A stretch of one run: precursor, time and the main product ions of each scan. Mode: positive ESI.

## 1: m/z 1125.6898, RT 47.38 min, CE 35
1066.5564 100
1067.5806 66
1106.6035 24
1107.6339 16
995.6047 7
996.6731 4

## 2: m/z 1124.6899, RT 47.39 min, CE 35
1066.6345 100
1065.7924 36
1106.6707 24
995.6281 8
1105.8116 6
1096.7642 5
1067.6355 4
1038.6011 4

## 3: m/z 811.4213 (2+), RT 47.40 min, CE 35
736.7851 100
680.2405 49
737.5063 38
788.3857 22
681.0298 19
1165.5549 18
666.2711 14
722.8085 13
793.6069 10
1222.5991 9
789.1614 8
1164.4684 8
723.5683 7
802.1985 6
1066.4624 6
667.0570 5
1166.4890 5
995.4839 5
1065.4742 4

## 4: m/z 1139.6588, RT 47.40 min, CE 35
1081.5328 100
1121.5703 38

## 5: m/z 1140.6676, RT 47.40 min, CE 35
1082.5930 100
1081.5908 70
1122.5571 41
1121.5381 25
1011.5264 4

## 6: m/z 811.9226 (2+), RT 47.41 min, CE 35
737.5092 100
680.7663 63
789.0867 28
736.6436 26
1166.5620 15
794.0341 11
723.3777 9
1165.6511 9
667.0104 8
1067.5514 6
679.7917 6
1066.5372 6
1223.5400 6
728.7476 5
666.2451 5
1222.5105 5
1164.5884 4

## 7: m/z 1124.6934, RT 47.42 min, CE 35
1066.5852 100
1065.7556 23
1106.6908 23
995.5740 6
1105.9999 5

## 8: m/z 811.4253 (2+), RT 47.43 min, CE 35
737.0010 100
680.3406 58
788.5722 22
1165.5385 14
666.3465 13
722.7737 12
1164.5792 11
736.3568 9
1222.5137 9
793.6440 8
1066.4351 8
1166.5002 5
723.5501 5
728.1208 5
1065.4766 5
681.4725 4

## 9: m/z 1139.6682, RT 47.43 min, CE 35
1081.5530 100
1121.5735 39

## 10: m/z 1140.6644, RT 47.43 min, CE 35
1082.6016 100
1081.5862 88
1122.6050 42
1121.5820 33

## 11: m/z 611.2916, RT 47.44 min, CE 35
450.2416 100
399.2623 81
398.2569 64
449.2607 61
579.2391 52
397.2015 31
448.2593 25
195.0014 15
438.2656 12
196.0653 12
366.2114 12
370.3030 12
367.1850 10
437.2748 9
369.3026 8
237.2618 7
236.2936 6
365.1708 5
368.1976 5
593.1957 5
594.2090 5
436.2090 5

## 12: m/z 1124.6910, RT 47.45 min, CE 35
1066.4873 100
1106.5332 26
995.5742 5
1067.5591 4

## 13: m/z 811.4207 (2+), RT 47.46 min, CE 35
736.7545 100
680.2377 43
737.4714 36
788.5064 26
1165.5193 16
680.8670 14
722.9583 14
666.2390 13
1222.5168 9
793.4102 9
1164.5508 8
1066.4277 7
666.9464 5
794.2329 5
995.4395 5
1166.6658 5
1065.4131 5
681.5406 4
1221.6060 4

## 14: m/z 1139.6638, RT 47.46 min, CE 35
1081.5404 100
1121.5875 37
1010.5712 4

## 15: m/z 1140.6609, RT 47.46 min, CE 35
1082.5756 100
1122.5797 37
1081.5570 35
1121.6725 15

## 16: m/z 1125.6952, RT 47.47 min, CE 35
1067.6233 100
1066.7810 45
1107.6384 31
1106.5803 8
1065.9371 7
996.6284 6

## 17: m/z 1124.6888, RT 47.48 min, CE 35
1066.5900 100
1106.5588 28
1065.7310 16
995.6127 6
1038.6355 5
1096.7699 4

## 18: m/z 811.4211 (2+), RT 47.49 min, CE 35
736.7787 100
680.3611 63
737.4818 34
788.4911 24
1165.4891 18
722.8369 13
666.2422 12
794.0443 10
1164.5150 8
1066.4509 8
1222.4390 7
728.0693 6
793.1688 5
723.4720 5
802.0855 5
1065.5570 5

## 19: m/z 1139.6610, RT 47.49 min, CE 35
1081.4966 100
1121.6010 40
1010.5300 4

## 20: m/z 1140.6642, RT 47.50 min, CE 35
1082.5056 100
1122.4731 35

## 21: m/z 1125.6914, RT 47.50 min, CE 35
1067.6418 100
1066.6783 62
1107.6687 25
1106.6606 15
1065.9253 7
996.5726 6
995.6584 5

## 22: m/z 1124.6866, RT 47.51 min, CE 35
1066.5769 100
1065.5465 45
1106.6488 24
1105.7137 14
995.5603 7

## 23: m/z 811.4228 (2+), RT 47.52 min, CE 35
737.0145 100
680.5259 45
788.5428 20
1165.6462 17
666.3328 13
723.0677 13
679.8884 12
793.6302 11
736.3131 11
1164.7297 10
1222.5072 8
1066.4994 7
1166.5780 5

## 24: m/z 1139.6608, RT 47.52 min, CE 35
1081.5448 100
1121.6168 41
1010.5803 4

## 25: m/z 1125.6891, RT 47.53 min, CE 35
1067.6069 100
1066.5762 100
1107.6226 24
1106.6084 23
995.5686 8
996.5786 6
1039.6448 4

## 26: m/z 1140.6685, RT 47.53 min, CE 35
1082.5565 100
1081.5435 54
1122.5757 43
1121.5801 19

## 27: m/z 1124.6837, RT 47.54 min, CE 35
1066.6321 100
1065.8529 27
1106.6228 27
995.6212 7
1105.7136 6

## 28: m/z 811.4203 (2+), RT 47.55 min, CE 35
736.7675 100
680.5579 60
737.4258 32
788.4720 30
1165.5483 18
679.9196 17
666.5353 15
793.5433 13
723.1210 11
1166.4760 9
1222.5178 8
1164.6987 8
1066.4712 7
738.0528 7
1065.4526 6
722.4400 4
728.6264 4

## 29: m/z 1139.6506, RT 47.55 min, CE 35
1081.5338 100
1121.5439 39
1010.5151 5

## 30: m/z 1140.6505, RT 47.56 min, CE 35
1081.5959 100
1082.5684 91
1122.5238 39
1121.5471 37
1010.4529 4
1011.5269 4

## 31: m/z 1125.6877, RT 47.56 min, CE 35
1067.6323 100
1066.6619 31
1107.6528 23
1106.9321 10
996.6106 6
1065.9541 4

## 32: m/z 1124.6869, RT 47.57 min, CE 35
1066.5686 100
1065.5535 28
1106.6382 23
1105.7512 8
995.5598 7

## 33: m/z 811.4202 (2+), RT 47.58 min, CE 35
736.7832 100
680.2231 51
737.5383 23
1165.4932 17
788.2579 16
666.1795 15
680.9829 14
722.7980 11
1164.4900 8
1066.4623 7
788.9982 6
793.2289 6
794.0475 6
1222.5487 6
1065.4207 5
666.9714 4
1221.5587 4

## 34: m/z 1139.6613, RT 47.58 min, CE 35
1081.4972 100
1121.6190 35
1082.5592 5

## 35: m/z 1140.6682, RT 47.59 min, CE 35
1082.6011 100
1081.6233 57
1122.6084 38
1121.7531 23

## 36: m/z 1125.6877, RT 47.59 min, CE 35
1066.6963 100
1067.5977 72
1106.5981 24
1107.5803 20
1065.8894 11
995.6394 7
996.6288 6

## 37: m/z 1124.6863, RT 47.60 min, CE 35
1066.6172 100
1065.6748 33
1106.6287 25
1105.8162 6
995.5839 5

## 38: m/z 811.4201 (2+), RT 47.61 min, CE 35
736.9255 100
680.2299 42
680.9636 15
1165.5270 15
788.3353 13
666.1887 11
722.7492 8
789.0995 8
1164.4906 8
793.6995 7
728.0740 6
1066.4839 6
1222.5519 6
738.0418 6
723.6102 5
1221.6191 4
1065.4872 4
1166.4520 4

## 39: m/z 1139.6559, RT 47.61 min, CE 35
1081.5107 100
1121.5880 37
1082.5231 4
1010.4700 4

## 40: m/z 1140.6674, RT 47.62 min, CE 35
1082.5913 100
1081.5428 56
1122.5907 45
1121.6265 20

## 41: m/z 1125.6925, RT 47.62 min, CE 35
1067.5825 100
1066.5643 79
1107.6108 22
1106.7025 21
996.5742 7
995.5588 5
1097.6370 4

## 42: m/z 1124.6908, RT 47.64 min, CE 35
1066.6478 100
1066.0132 32
1106.6139 30
995.6926 9
1096.4570 5

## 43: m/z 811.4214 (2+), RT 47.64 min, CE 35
737.0552 100
680.2252 49
1165.4790 17
680.9916 14
666.2319 13
722.9806 13
788.3124 12
736.2943 10
793.8095 8
1066.4863 7
1166.5880 7
788.9933 7
1222.6368 7
728.1236 6
1164.4919 6
1065.5016 5
995.4539 4

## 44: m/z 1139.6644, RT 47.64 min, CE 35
1081.5265 100
1121.5803 35

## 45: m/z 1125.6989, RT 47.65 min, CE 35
1066.5900 100
1067.6079 64
1106.6248 20
1107.6128 17
995.6541 6

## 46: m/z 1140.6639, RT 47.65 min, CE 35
1082.5410 100
1081.5393 57
1122.5942 43
1121.6211 21

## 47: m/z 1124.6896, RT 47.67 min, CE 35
1066.5192 100
1106.5785 25
995.5929 6
1096.5427 4

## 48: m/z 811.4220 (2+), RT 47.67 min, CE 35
736.7421 100
680.2308 53
737.4648 38
1165.5667 21
788.3431 16
681.0255 15
666.2595 13
722.8415 13
793.6901 10
1222.5668 10
1164.5590 9
1066.4723 8
1166.5015 7
788.9463 7
728.2857 7
723.5554 6
1065.4287 5
794.5287 4
802.0815 4

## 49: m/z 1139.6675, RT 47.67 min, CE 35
1081.5920 100
1121.5542 40
1010.5176 4

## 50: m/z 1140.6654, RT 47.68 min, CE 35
1082.5913 100
1081.5719 88
1122.5974 41
1121.6281 30

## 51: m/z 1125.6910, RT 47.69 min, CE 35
1067.6333 100
1066.8401 38
1107.7571 31
996.6499 7
1106.7419 7
1039.5632 4
1066.0068 4

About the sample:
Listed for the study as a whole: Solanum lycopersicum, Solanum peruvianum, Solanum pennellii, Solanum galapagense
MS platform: LTQ-FT (Thermo Fisher Scientific)
Sample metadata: tissue: fruit; organism: Solanum peruvianum; cultivar: LA0372
Title: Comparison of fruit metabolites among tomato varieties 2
